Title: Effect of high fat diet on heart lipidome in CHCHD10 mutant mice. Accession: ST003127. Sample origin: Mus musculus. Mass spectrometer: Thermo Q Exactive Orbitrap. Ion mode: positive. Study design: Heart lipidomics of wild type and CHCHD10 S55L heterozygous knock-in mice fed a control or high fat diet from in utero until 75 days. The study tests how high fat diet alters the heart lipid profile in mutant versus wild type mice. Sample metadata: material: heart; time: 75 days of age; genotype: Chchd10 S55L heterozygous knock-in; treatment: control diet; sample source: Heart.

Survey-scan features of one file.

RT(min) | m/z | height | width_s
27.52 | 800.6146 | 2.0e6 | 5
27.52 | 816.5739 | 2.0e6 | 4
27.52 | 813.6845 | 1.9e6 | 4
27.52 | 832.5821 | 1.8e6 | 11
27.52 | 742.5362 | 1.8e6 | 4
27.52 | 850.7829 | 1.7e6 | 5
27.52 | 848.7679 | 1.6e6 | 5
27.52 | 750.5390 | 1.5e6 | 4
27.52 | 774.5388 | 1.3e6 | 4
27.52 | 599.5027 | 1.3e6 | 6
27.52 | 716.5212 | 1.3e6 | 4
27.52 | 718.5359 | 1.2e6 | 5
27.52 | 792.5879 | 1.1e6 | 5
27.52 | 898.7838 | 1.0e6 | 5
27.52 | 794.6031 | 1.0e6 | 4
27.52 | 766.5730 | 9.9e5 | 9
27.52 | 840.5716 | 9.7e5 | 5
27.52 | 872.7682 | 9.7e5 | 5
27.52 | 752.5574 | 9.6e5 | 7
27.52 | 785.6494 | 9.3e5 | 5
27.52 | 824.5508 | 9.3e5 | 5
27.52 | 776.5541 | 9.2e5 | 7
27.52 | 858.5851 | 9.2e5 | 4
27.52 | 932.1086 | 8.5e5 | 9
27.52 | 724.5263 | 8.4e5 | 4
27.52 | 812.6540 | 8.4e5 | 5
27.52 | 758.6214 | 8.0e5 | 4
27.52 | 753.6125 | 7.9e5 | 5
27.52 | 846.7532 | 7.5e5 | 5
27.52 | 926.8136 | 7.2e5 | 5
27.52 | 744.5879 | 7.1e5 | 4
27.52 | 801.5811 | 7.1e5 | 4
27.52 | 732.6078 | 7.0e5 | 4
27.52 | 638.5704 | 6.9e5 | 5
27.52 | 857.5754 | 6.8e5 | 4
27.52 | 928.8299 | 6.6e5 | 5
27.52 | 802.6287 | 6.6e5 | 5
27.52 | 906.6024 | 6.4e5 | 5
27.52 | 636.5547 | 6.3e5 | 5
27.52 | 797.5864 | 6.3e5 | 4
27.52 | 565.5659 | 6.2e5 | 5
27.52 | 930.8449 | 6.1e5 | 5
27.52 | 796.6260 | 6.0e5 | 5
27.52 | 924.7988 | 5.9e5 | 5
27.52 | 829.7965 | 5.7e5 | 5
27.52 | 790.5349 | 5.7e5 | 12
27.52 | 603.5340 | 5.6e5 | 5
27.52 | 537.5347 | 5.5e5 | 7
27.52 | 513.5364 | 5.2e5 | 4
27.52 | 601.5189 | 4.9e5 | 7
27.52 | 742.5729 | 4.9e5 | 4
27.52 | 612.5543 | 4.6e5 | 5
27.52 | 524.3707 | 4.6e5 | 12
27.52 | 610.5394 | 4.5e5 | 5
27.52 | 822.7518 | 4.4e5 | 5
27.52 | 795.6287 | 4.3e5 | 5
27.52 | 820.7360 | 4.3e5 | 5
27.52 | 866.5878 | 4.1e5 | 4
27.52 | 1164.3827 | 4.1e5 | 11
27.52 | 531.5467 | 4.0e5 | 4
27.52 | 659.4998 | 4.0e5 | 5
27.52 | 577.5183 | 3.6e5 | 6
27.52 | 629.5490 | 3.5e5 | 5
27.52 | 844.6036 | 3.4e5 | 4
27.52 | 950.8144 | 3.2e5 | 7
27.52 | 1168.3806 | 3.2e5 | 10
27.52 | 934.7042 | 3.1e5 | 5
27.52 | 664.4556 | 3.0e5 | 5
27.52 | 1121.4594 | 3.0e5 | 6
27.52 | 781.9227 | 2.9e5 | 5
27.52 | 536.1650 | 2.9e5 | 10
27.52 | 822.5980 | 2.8e5 | 4
27.52 | 860.6111 | 2.7e5 | 4
27.52 | 952.8292 | 2.6e5 | 5
27.54 | 740.5216 | 6.9e5 | 10
27.54 | 931.9078 | 6.8e5 | 11
27.54 | 1164.6347 | 4.4e5 | 11
27.54 | 627.5348 | 4.0e5 | 10
27.54 | 838.5581 | 3.8e5 | 7
27.54 | 934.9069 | 3.4e5 | 11
27.54 | 935.1065 | 3.1e5 | 12
27.54 | 779.4240 | 2.7e5 | 11
27.56 | 764.5206 | 7.6e5 | 10
27.56 | 703.5739 | 7.1e5 | 5
27.56 | 790.5717 | 6.0e5 | 7
27.56 | 904.5901 | 5.6e5 | 7
27.56 | 931.7076 | 5.1e5 | 11
27.56 | 732.5530 | 5.0e5 | 9
27.56 | 932.3093 | 4.8e5 | 9
27.56 | 814.5602 | 4.3e5 | 5
27.56 | 788.5460 | 4.1e5 | 6
27.56 | 836.5455 | 4.0e5 | 7
27.56 | 1165.1352 | 2.7e5 | 12
27.62 | 830.5680 | 1.9e6 | 5
27.62 | 756.5529 | 1.3e6 | 5
27.62 | 780.5514 | 9.0e5 | 10
27.62 | 804.5508 | 4.8e5 | 7
